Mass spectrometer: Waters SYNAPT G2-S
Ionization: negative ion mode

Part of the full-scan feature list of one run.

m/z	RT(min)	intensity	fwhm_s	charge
215.002	2.19	3.3e4	5	1
600.170	2.19	1.3e4	4	-
242.996	2.20	5.0e4	6	1
308.076	2.20	2.0e4	4	-
132.045	2.20	1.0e4	6	1
446.991	2.20	9.1e3	6	1
158.082	2.20	8.0e3	4	-
273.006	2.23	6.0e4	8	-
308.097	2.23	4.3e4	4	1
261.087	2.23	1.1e4	5	-
676.091	2.23	8.1e3	5	-
463.084	2.23	5.7e3	5	1
338.086	2.25	6.3e4	3	-
401.154	2.25	5.5e4	3	1
513.066	2.25	1.2e4	8	1
389.179	2.25	1.1e4	4	1
193.035	2.25	7.7e3	5	-
246.991	2.25	7.4e3	5	1
363.164	2.25	6.0e3	6	-
172.991	2.27	1.5e5	7	1
431.189	2.27	1.4e4	4	-
269.113	2.28	8.7e4	4	-
364.138	2.28	6.2e4	4	-
242.012	2.28	4.7e4	4	1
399.164	2.28	2.9e4	4	1
210.077	2.28	2.7e4	7	-
162.056	2.28	1.6e4	4	1
287.124	2.28	1.3e4	7	-
402.177	2.28	8.9e3	4	-
236.057	2.28	6.3e3	4	-
527.045	2.28	5.4e3	7	1
178.051	2.30	7.0e5	4	1
429.080	2.30	3.0e5	3	1
859.164	2.30	1.6e5	3	-
134.061	2.30	1.4e5	4	1
319.138	2.30	2.0e4	4	1
415.158	2.30	1.8e4	4	1
222.080	2.30	1.4e4	4	-
113.024	2.30	1.1e4	5	-
250.071	2.30	8.1e3	5	-
254.102	2.30	7.8e3	3	-
404.190	2.32	1.4e5	3	1
253.050	2.32	1.1e5	3	1
287.022	2.32	5.4e4	4	1
175.025	2.32	2.1e4	5	1
353.032	2.32	2.0e4	5	1
289.037	2.32	1.5e4	4	-
726.216	2.32	8.2e3	3	-
295.129	2.33	5.6e5	4	1
401.179	2.33	6.9e4	3	-
332.079	2.33	2.7e4	4	1
387.164	2.35	4.7e4	3	-
459.090	2.35	3.5e4	4	-
129.056	2.35	9.7e3	4	-
348.085	2.37	2.5e5	5	1
708.121	2.37	2.1e4	5	1
495.115	2.37	2.1e4	5	-
164.072	2.37	1.6e4	5	1
593.081	2.37	1.2e4	4	-
236.058	2.37	9.3e3	7	1
741.131	2.37	8.9e3	4	-
371.133	2.39	8.0e4	5	-
337.037	2.39	1.6e4	8	1
447.153	2.39	1.4e4	5	1
404.190	2.41	2.7e5	4	1
403.194	2.41	1.1e4	6	-
483.093	2.41	7.2e3	6	1
301.139	2.43	8.7e3	6	-
415.158	2.43	6.6e3	6	-
259.027	2.43	6.2e3	5	-
463.085	2.45	1.3e4	4	1
212.002	2.47	3.0e5	14	1
250.071	2.47	3.5e4	4	1
293.015	2.47	2.7e4	4	1
221.045	2.47	9.3e3	3	-
132.030	2.47	7.9e3	4	-
218.997	2.48	4.5e4	4	1
295.129	2.48	7.8e3	4	-
299.076	2.50	2.6e4	4	1
863.196	2.52	4.0e4	3	1
644.102	2.52	2.1e4	4	1
255.066	2.52	1.6e4	5	1
175.025	2.52	8.6e3	5	1
529.061	2.52	6.4e3	5	1
431.095	2.53	1.9e5	5	1
253.035	2.53	3.4e4	3	1
172.098	2.53	1.7e4	4	-
435.138	2.53	1.4e4	4	-
130.999	2.53	1.2e4	3	-
103.004	2.53	8.6e3	4	-
121.029	2.53	8.4e3	4	-
190.051	2.53	8.0e3	4	-
130.087	2.53	7.3e3	4	-
146.061	2.53	7.3e3	6	-
471.159	2.53	7.0e3	3	-
192.066	2.55	4.4e4	5	-
293.062	2.55	2.9e4	5	-
225.113	2.55	1.0e4	5	-
307.138	2.57	5.5e4	5	1
401.179	2.57	1.7e4	10	-
403.194	2.57	1.1e4	5	-
416.190	2.57	9.8e3	4	-
319.139	2.57	9.3e3	5	1
203.002	2.60	1.4e5	9	1
123.045	2.60	1.1e4	10	1
418.205	2.63	3.8e4	4	-
429.080	2.65	3.6e4	4	1
252.051	2.65	8.3e3	4	-
295.129	2.67	3.1e4	3	1
399.164	2.67	1.2e4	4	1
163.040	2.67	1.2e4	4	1
119.050	2.67	8.9e3	4	-
405.210	2.67	5.8e3	4	-
172.098	2.68	7.2e4	4	1
130.087	2.68	4.2e4	4	-
159.066	2.68	2.9e4	4	-
214.108	2.68	1.2e4	5	1
363.128	2.68	9.3e3	4	1
115.076	2.68	9.1e3	4	-
397.148	2.68	7.3e3	4	1
665.166	2.68	5.7e3	4	1
347.133	2.70	8.2e3	4	1
227.128	2.70	6.5e3	4	-
416.190	2.70	6.1e3	7	1
189.077	2.72	2.4e4	4	1
254.049	2.72	1.4e4	4	1
283.081	2.73	3.8e4	5	-
360.146	2.73	1.3e4	5	1
371.133	2.73	6.7e3	5	-
334.131	2.73	5.4e3	6	-
182.082	2.75	2.3e4	4	-
173.082	2.78	8.6e3	5	-
433.111	2.80	2.5e5	3	1
194.046	2.80	1.9e5	3	1
150.056	2.80	1.4e5	5	1
479.116	2.80	9.4e3	6	-
376.141	2.80	9.0e3	6	1
531.077	2.80	7.7e3	3	-
231.077	2.81	1.4e5	4	1
347.133	2.81	1.5e4	4	-
399.164	2.83	1.9e4	4	1
380.173	2.83	1.2e4	4	1
535.178	2.83	6.3e3	4	1
431.096	2.85	3.1e5	4	1
863.196	2.85	2.0e4	3	-
635.193	2.85	1.6e4	4	-
374.133	2.85	1.4e4	4	1
453.077	2.85	9.2e3	4	1
529.062	2.85	9.0e3	4	1
170.082	2.85	5.9e3	4	-
375.164	2.87	1.3e4	4	-
549.157	2.88	9.3e3	4	1
345.154	2.88	7.3e3	4	1
401.179	2.90	3.6e4	4	1
297.097	2.90	1.4e4	4	-
187.007	2.90	7.5e3	26	1
218.997	2.90	7.0e3	16	1
184.098	2.92	1.4e5	4	-
172.098	2.92	5.2e4	5	-
242.139	2.92	3.9e4	3	1
303.180	2.92	3.3e4	5	-
403.195	2.92	1.9e4	8	1
346.096	2.92	7.0e3	4	1
319.139	2.92	5.7e3	5	-
430.205	2.93	2.2e4	5	-
543.041	2.93	1.7e4	8	1
113.025	2.93	7.4e3	6	-
913.136	2.93	7.2e3	4	-
194.082	2.93	6.9e3	5	-
445.075	2.96	3.0e5	5	1
891.154	2.96	1.7e5	4	1
269.045	2.96	1.3e5	5	1
175.025	2.96	1.7e4	6	1
565.023	2.96	6.5e3	5	1
253.050	2.98	3.4e4	3	1
165.056	2.98	2.5e4	5	-
475.085	2.98	1.3e4	5	-
240.124	2.98	1.1e4	5	-
147.045	2.98	1.0e4	5	-
299.055	2.98	7.1e3	5	-
599.066	2.98	6.3e3	3	-
361.148	3.00	6.2e3	4	1
171.102	3.00	5.4e3	4	-
217.108	3.01	4.0e4	4	1
345.154	3.01	1.6e4	4	1
320.116	3.03	1.5e4	5	1
245.093	3.03	6.0e3	4	-
222.077	3.05	1.0e4	10	1
219.123	3.07	1.2e4	4	1
447.090	3.08	8.0e5	6	1
895.185	3.08	7.6e5	4	1
271.060	3.08	2.1e5	4	1
349.149	3.08	6.0e4	5	1
545.057	3.08	4.9e4	6	1
175.025	3.08	3.0e4	6	1
917.167	3.08	1.4e4	6	1
165.019	3.08	1.2e4	4	1
113.024	3.08	9.7e3	6	-
797.243	3.08	7.4e3	4	1
172.098	3.10	1.1e5	5	1
567.038	3.12	1.1e4	8	1
308.076	3.12	5.4e3	5	-
278.106	3.15	1.0e4	5	1
201.113	3.16	8.8e3	5	-
591.167	3.18	5.7e3	4	1
175.098	3.20	8.6e3	4	-
361.149	3.21	1.1e4	4	1
347.133	3.21	8.2e3	4	-
244.119	3.21	7.6e3	4	-
204.066	3.23	5.5e4	4	1
281.113	3.25	6.7e4	3	1
242.139	3.25	1.2e4	4	1
237.124	3.25	5.8e3	4	-
445.074	3.27	3.9e4	4	1
383.169	3.27	2.8e4	4	1
477.173	3.27	2.6e4	4	1
543.040	3.27	1.4e4	5	1
269.045	3.27	8.5e3	7	1
575.139	3.27	6.1e3	4	-
385.184	3.28	1.2e4	6	-
345.118	3.28	6.8e3	6	1
443.059	3.28	6.0e3	6	1
265.119	3.35	2.8e4	5	-
361.148	3.36	1.8e4	4	1
121.029	3.36	1.2e4	5	1
477.173	3.38	1.0e5	4	1
575.139	3.38	1.8e4	4	1
206.082	3.40	2.6e5	4	1
162.092	3.40	8.0e3	4	1
295.081	3.40	6.8e3	4	1
385.184	3.41	1.7e4	4	1
399.164	3.41	8.9e3	4	1
433.205	3.43	5.5e3	4	-
325.139	3.48	4.1e4	5	1
266.139	3.48	9.2e3	5	-
387.200	3.51	4.8e5	5	1
775.404	3.51	4.6e4	5	1
268.064	3.51	1.7e4	21	1
449.105	3.51	1.5e4	5	1
507.148	3.51	1.1e4	7	1
547.072	3.51	1.1e4	5	-
837.308	3.51	5.5e3	5	-
445.074	3.53	1.4e4	5	1
277.128	3.56	6.4e3	4	-
447.090	3.58	3.1e5	4	1
545.056	3.58	3.0e4	4	1
895.185	3.58	2.6e4	4	1
567.038	3.58	1.2e4	5	1
271.061	3.58	7.4e3	5	1
469.072	3.58	7.0e3	5	1
593.183	3.61	7.2e3	4	1
144.045	3.63	3.9e4	4	1
325.092	3.63	8.7e3	4	-
306.137	3.63	7.4e3	4	1
387.200	3.67	2.6e4	5	-
277.128	3.67	1.3e4	5	1
216.124	3.67	1.1e4	5	-
245.093	3.67	7.1e3	5	-
417.116	3.71	3.8e5	5	1
835.237	3.71	8.2e4	5	1
537.064	3.71	1.4e4	6	1
515.082	3.71	1.4e4	5	1
857.218	3.71	6.0e3	3	1
289.164	3.76	8.5e3	4	1
204.066	3.78	5.7e5	4	1
160.077	3.78	2.0e5	4	1
431.119	3.78	3.6e4	4	1
130.066	3.78	1.4e4	4	1
103.055	3.78	1.4e4	4	1
132.082	3.78	1.1e4	4	1
324.014	3.78	1.0e4	6	1
355.102	3.78	7.8e3	4	-
117.071	3.78	6.7e3	4	-
652.155	3.78	5.8e3	4	1
447.090	3.80	3.9e4	4	1
389.216	3.80	2.2e4	4	1
545.052	3.80	5.9e3	5	1
295.129	3.82	2.3e4	4	1
417.116	3.85	9.2e5	5	1
835.237	3.85	2.8e5	5	1
515.083	3.85	2.2e4	5	1
857.219	3.85	1.4e4	5	1
175.025	3.85	6.9e3	6	1
380.173	3.85	5.4e3	18	1
537.064	3.88	1.9e4	7	1
433.111	3.90	1.7e4	5	1
321.154	3.90	6.1e3	5	1
383.169	3.91	1.2e4	5	1
254.139	3.93	1.8e4	4	1
505.095	3.98	6.7e3	4	1
187.097	4.08	9.5e4	6	1
125.097	4.08	1.3e4	5	1
209.079	4.08	5.3e3	6	-
237.124	4.11	2.7e4	5	1
341.123	4.11	1.3e4	4	1
203.129	4.11	8.8e3	4	1
485.163	4.13	8.3e3	4	1
349.001	4.20	1.5e4	23	1
489.137	4.22	6.8e3	5	1
387.164	4.24	6.2e3	5	1
361.185	4.26	6.5e3	6	1
269.045	4.31	3.8e4	5	1
615.061	4.31	9.1e3	4	1
385.184	4.33	2.4e5	5	1
505.132	4.33	9.5e3	5	1
771.373	4.33	8.2e3	5	1
153.019	4.38	2.2e4	46	1
189.113	4.40	1.3e4	5	1
279.134	4.53	1.4e4	4	1
447.126	4.55	5.6e3	4	1
268.155	4.56	3.2e5	5	1
537.314	4.56	2.3e4	5	-
388.102	4.56	1.4e4	6	1
559.295	4.56	7.1e3	5	-
186.113	4.63	7.8e4	5	1
306.062	4.63	6.4e3	5	1
335.021	4.66	1.0e4	21	-
267.159	4.70	7.2e3	4	-
263.128	4.71	5.3e3	4	1
261.112	4.73	8.3e3	6	1
225.076	4.73	7.8e3	4	1
253.050	4.75	1.3e5	29	1
333.006	4.76	3.3e5	30	1
264.073	4.90	6.0e3	5	1
373.185	4.91	1.3e5	4	1
747.373	4.91	1.2e4	4	1
493.132	4.91	7.7e3	4	1
263.128	4.95	5.5e3	5	-
323.115	5.01	2.4e4	7	1
387.200	5.01	6.5e3	5	1
155.108	5.01	6.3e3	6	1
259.097	5.04	1.3e4	5	1
387.164	5.08	8.0e3	5	1
363.016	5.16	1.2e4	32	1
266.139	5.16	5.7e3	5	1
290.999	5.18	9.1e3	32	-
203.128	5.21	6.5e3	5	1
383.169	5.23	3.1e4	6	1
186.113	5.39	9.0e3	5	1
203.129	5.41	1.7e4	5	1
449.106	5.41	5.3e3	5	1
253.050	5.46	7.3e4	6	1
155.108	5.50	8.8e3	6	1
255.066	5.54	1.8e4	5	1
301.128	5.59	9.2e3	4	1
385.185	5.61	2.0e4	4	1
375.164	5.63	1.2e4	4	1
443.096	5.64	3.3e4	4	1
155.108	5.71	1.6e4	5	-
199.098	5.71	9.6e3	5	-
333.006	5.72	6.5e4	16	-
463.121	5.72	6.1e3	3	-
285.133	5.72	5.9e3	7	-
198.114	5.74	1.4e4	7	1
387.164	5.76	1.9e4	4	1
467.211	5.76	7.1e3	3	-
349.001	5.78	2.1e4	15	1
269.045	5.78	7.7e3	16	1
391.195	5.83	8.7e3	4	1
337.038	5.86	1.8e5	12	1
201.113	5.86	1.3e5	5	-
445.112	5.86	1.7e4	4	-
387.201	5.86	1.6e4	6	1
139.113	5.86	9.9e3	5	-
198.114	5.86	9.1e3	4	-
269.175	5.86	7.7e3	4	-
223.095	5.86	6.0e3	5	-
703.361	5.89	3.1e4	6	1
256.155	5.89	7.4e3	5	-
801.328	5.89	5.5e3	6	1
589.109	5.92	5.5e3	6	1
439.185	5.94	6.1e3	3	1
487.085	5.96	4.4e4	4	-
433.112	5.96	2.0e4	4	-
139.113	5.96	1.3e4	4	1
223.095	5.96	8.0e3	4	-
201.113	5.98	2.6e5	4	1
481.158	5.98	5.9e3	4	1
431.189	5.99	1.2e4	4	1
199.134	5.99	8.8e3	6	-
387.200	6.01	2.4e4	7	1
413.215	6.01	1.1e4	3	-
351.016	6.03	3.4e4	6	1
360.147	6.03	2.9e4	6	1
271.060	6.03	1.3e4	6	1
367.011	6.03	6.7e3	7	1
389.216	6.07	4.9e4	5	1
402.168	6.07	9.0e3	5	-
465.194	6.11	1.6e4	3	-
459.090	6.18	8.5e3	5	1
360.146	6.21	1.8e4	5	1
321.042	6.23	3.5e5	10	1
401.215	6.23	1.5e4	5	-
242.139	6.23	9.4e3	5	-
401.179	6.26	6.3e3	4	-
408.164	6.27	4.0e4	5	-
286.165	6.27	3.7e4	4	-
415.195	6.27	1.1e4	5	1
271.060	6.29	5.9e4	4	-
303.144	6.31	2.9e5	3	1
